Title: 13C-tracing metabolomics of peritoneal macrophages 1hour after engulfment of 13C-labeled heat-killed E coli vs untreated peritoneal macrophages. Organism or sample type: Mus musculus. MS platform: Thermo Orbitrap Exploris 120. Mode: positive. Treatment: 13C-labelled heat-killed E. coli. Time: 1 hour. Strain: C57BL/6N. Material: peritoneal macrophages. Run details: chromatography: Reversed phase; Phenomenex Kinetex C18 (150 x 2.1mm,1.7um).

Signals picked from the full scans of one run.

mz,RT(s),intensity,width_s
125.986,225,6.2e6,2
760.586,225,4.9e6,4
732.555,225,3.1e6,4
786.601,225,3.0e6,4
418.748,225,3.0e6,5
153.993,225,2.9e6,2
132.035,225,2.7e6,3
420.764,225,2.5e6,5
271.917,225,2.1e6,2
289.889,225,2.0e6,2
112.967,225,2.0e6,2
783.573,225,2.0e6,6
143.997,225,1.4e6,2
109.023,225,1.7e7,2
100.510,225,1.2e7,2
118.528,225,6.2e6,2
163.991,225,4.4e6,6
130.522,225,4.2e6,1
703.575,225,2.1e6,6
408.258,225,1.9e6,5
158.986,225,1.5e6,4
119.014,226,4.0e6,8
77.999,226,3.6e6,2
98.512,226,2.0e8,2
100.510,226,7.6e6,4
110.020,226,3.0e8,1
89.507,226,1.1e8,2
113.964,226,4.2e7,2
88.509,226,5.4e6,3
407.756,226,3.8e6,5
343.286,226,1.8e6,6
400.765,226,1.7e6,5
111.020,227,8.0e7,4
205.017,227,8.9e6,7
89.507,227,1.3e8,2
393.740,227,2.2e6,5
399.764,227,3.7e6,5
90.007,227,2.5e6,8
98.512,227,2.2e8,2
109.023,227,2.5e7,5
112.018,227,2.4e7,1
118.528,227,8.1e6,4
180.990,227,6.9e6,5
196.017,227,1.4e6,8
131.035,227,1.3e6,3
110.020,228,3.7e8,2
89.507,228,1.5e8,2
182.985,228,1.1e8,8
110.522,228,3.2e7,5
130.533,228,1.2e7,4
110.520,228,7.6e6,6
68.994,228,5.7e6,7
77.999,228,5.4e6,2
138.995,228,3.3e6,7
326.920,228,1.6e6,6
90.005,228,1.4e6,6
98.512,228,2.3e8,2
141.959,228,4.7e7,6
287.889,228,1.8e7,6
99.014,228,1.6e7,9
159.969,228,1.5e7,6
328.915,228,1.4e7,6
110.519,228,5.2e6,5
183.986,228,2.5e6,8
200.996,228,2.4e6,9
154.990,228,7.9e7,7
131.974,228,8.9e6,3
305.899,228,5.1e6,6
90.507,228,4.0e6,5
139.963,228,2.8e6,8
285.894,228,2.2e6,6
113.964,228,5.2e7,3
112.018,228,2.3e7,2
99.512,228,1.4e7,7
152.995,228,4.4e6,4
155.991,228,2.1e6,6
87.004,228,2.0e6,7
97.515,229,1.4e7,6
88.509,229,7.8e6,3
110.020,229,3.6e8,2
89.507,229,1.4e8,3
77.999,229,6.2e6,2
180.990,229,5.7e6,4
172.956,229,4.3e6,4
109.524,229,2.2e6,8
224.012,229,1.4e6,8
318.887,229,1.4e6,5
110.522,229,3.0e7,2
131.974,229,8.9e6,2
167.999,229,4.0e6,5
195.993,229,3.2e6,9
98.512,230,2.2e8,2
90.009,230,8.8e6,9
99.013,230,6.1e6,7
116.524,230,2.6e6,5
99.011,230,2.2e6,9
98.512,230,2.1e8,1
89.507,230,1.3e8,2
113.964,230,4.8e7,2
202.078,230,3.1e6,11
126.972,230,2.9e6,9
112.520,230,1.7e6,4
111.020,230,3.6e7,1
110.020,231,3.1e8,2
110.522,231,2.4e7,2
102.034,231,8.7e6,2
131.534,231,4.0e6,3
111.522,231,2.4e6,2
131.974,231,7.7e6,2
89.507,232,9.4e7,1
111.020,232,3.4e7,4
115.964,232,1.5e6,8
89.507,232,1.1e8,2
146.980,232,1.4e6,6
98.512,233,1.3e8,1
89.507,233,7.5e7,1
144.982,233,3.0e6,9
116.524,233,1.9e6,4
110.020,233,1.8e8,2
98.512,233,1.3e8,2
113.964,234,2.7e7,1
112.018,234,7.6e6,2
118.528,234,4.0e6,3
98.512,234,9.6e7,2
102.034,234,6.4e6,5
110.020,234,1.2e8,1
113.964,234,2.3e7,3
89.507,235,5.5e7,2
89.507,235,5.0e7,1
112.018,235,7.0e6,5
111.020,235,1.8e7,2
88.509,236,2.3e6,2
167.999,236,1.4e6,6
98.512,237,7.1e7,1
89.507,237,4.2e7,1
111.020,237,1.2e7,2
98.512,237,6.2e7,2
110.020,238,8.1e7,2
90.526,238,4.2e6,2
110.020,239,6.4e7,1
113.964,239,1.7e7,5
158.961,239,3.9e6,4
112.018,239,4.1e6,2
110.020,239,5.1e7,2
111.020,239,9.5e6,4
98.512,240,5.1e7,2
99.512,240,3.6e6,6
102.034,240,5.3e6,4
90.526,240,4.1e6,2
81.521,240,1.7e6,8
118.528,241,1.7e6,3
98.512,242,4.3e7,2
89.507,242,2.5e7,7
112.018,242,3.1e6,2
199.988,242,1.7e6,6
110.020,242,3.9e7,2
113.964,242,9.9e6,2
90.526,242,3.8e6,3
158.961,243,5.8e6,4
94.045,243,1.4e6,10
113.964,244,8.8e6,3
111.020,244,6.2e6,1
99.513,244,2.2e6,1
186.956,244,1.9e6,11
199.988,244,1.8e6,4
113.964,244,7.9e6,1
109.023,244,2.3e6,3
158.961,244,6.0e6,3
176.972,244,1.3e6,9
98.512,245,3.4e7,1
110.020,245,2.9e7,1
111.020,245,6.7e6,4
99.014,245,2.2e6,11
90.526,245,3.7e6,2
113.964,246,6.8e6,1
99.513,246,2.2e6,1
113.964,247,6.7e6,1
158.961,247,5.9e6,1
199.988,247,1.6e6,1
98.512,247,3.0e7,1
110.020,247,2.2e7,1
89.507,248,1.5e7,2
110.522,248,2.0e6,9
98.512,248,3.0e7,2
89.507,248,1.5e7,1
113.964,248,6.3e6,4
90.526,248,3.7e6,3
98.512,249,2.7e7,2
102.034,249,3.2e6,4
186.956,249,1.5e6,14
111.020,249,4.9e6,5
131.974,249,1.4e6,4
112.018,250,1.6e6,3
110.020,250,1.8e7,2
89.507,251,1.2e7,1
98.512,251,2.5e7,2
89.507,251,1.2e7,2
110.020,251,1.5e7,1
113.964,251,4.9e6,1
89.507,252,1.2e7,2
81.521,252,1.5e6,6
113.964,253,5.0e6,4
98.512,253,2.3e7,4
89.507,253,1.1e7,2
113.964,255,4.0e6,1
90.526,255,3.6e6,2
89.507,256,9.9e6,1
98.512,256,1.9e7,1
89.507,256,9.7e6,1
102.034,256,2.1e6,3
110.020,257,1.0e7,3
98.512,257,2.0e7,1
90.526,257,3.7e6,2
113.964,257,3.6e6,1
98.512,258,1.9e7,2
89.507,258,9.7e6,4
90.526,259,3.5e6,2
81.521,260,1.4e6,8
90.526,260,3.7e6,2
89.507,260,8.2e6,3
110.020,260,8.1e6,2
98.512,261,1.8e7,3
154.990,261,2.2e6,6
110.020,261,6.7e6,1
98.512,263,1.6e7,2
89.507,263,7.5e6,2
113.964,263,3.1e6,3
89.507,264,6.8e6,1
90.526,264,3.4e6,1
98.512,264,1.5e7,2
90.526,264,3.7e6,2
113.964,265,2.6e6,3
110.020,266,5.2e6,1
90.526,266,3.5e6,3
98.512,266,1.5e7,2
89.507,266,7.1e6,3
98.512,267,1.4e7,1
113.964,268,2.3e6,12
89.507,268,6.3e6,3
98.512,269,1.4e7,1
99.513,269,1.5e6,1
90.526,270,3.6e6,2
99.513,270,1.4e6,1
98.512,270,1.3e7,4
110.020,271,4.0e6,1
158.961,272,2.5e6,6
89.507,272,5.9e6,3
90.526,272,3.6e6,6
110.020,272,3.4e6,2
98.512,274,1.2e7,2
98.512,274,1.2e7,1
99.513,275,1.4e6,1
89.507,276,5.4e6,5
98.512,277,1.2e7,5
110.020,277,2.8e6,3
99.513,277,1.4e6,1
89.507,277,5.3e6,2
90.526,277,3.3e6,2
113.964,279,1.7e6,1
110.020,280,2.6e6,4
89.507,280,4.6e6,1
90.526,281,3.3e6,1
90.526,281,2.9e6,1
90.526,282,3.3e6,2
89.507,283,4.4e6,2
113.964,283,1.7e6,4
90.526,283,3.4e6,2
113.964,284,1.5e6,3
90.526,285,3.2e6,1
89.507,286,4.4e6,5
90.526,287,3.1e6,2
98.512,287,9.8e6,2
89.507,289,4.4e6,4
110.020,289,2.0e6,4
90.526,290,3.1e6,2
113.964,291,1.4e6,2
90.526,293,3.1e6,1
110.020,293,1.7e6,1
98.512,294,8.7e6,1
90.526,296,3.3e6,3
113.964,296,1.4e6,3
110.020,296,1.8e6,5
98.512,297,8.9e6,3
89.507,297,4.0e6,4
89.507,297,3.9e6,2
90.526,297,3.2e6,3
89.507,299,4.0e6,2
90.526,299,3.0e6,1
89.507,300,3.7e6,1
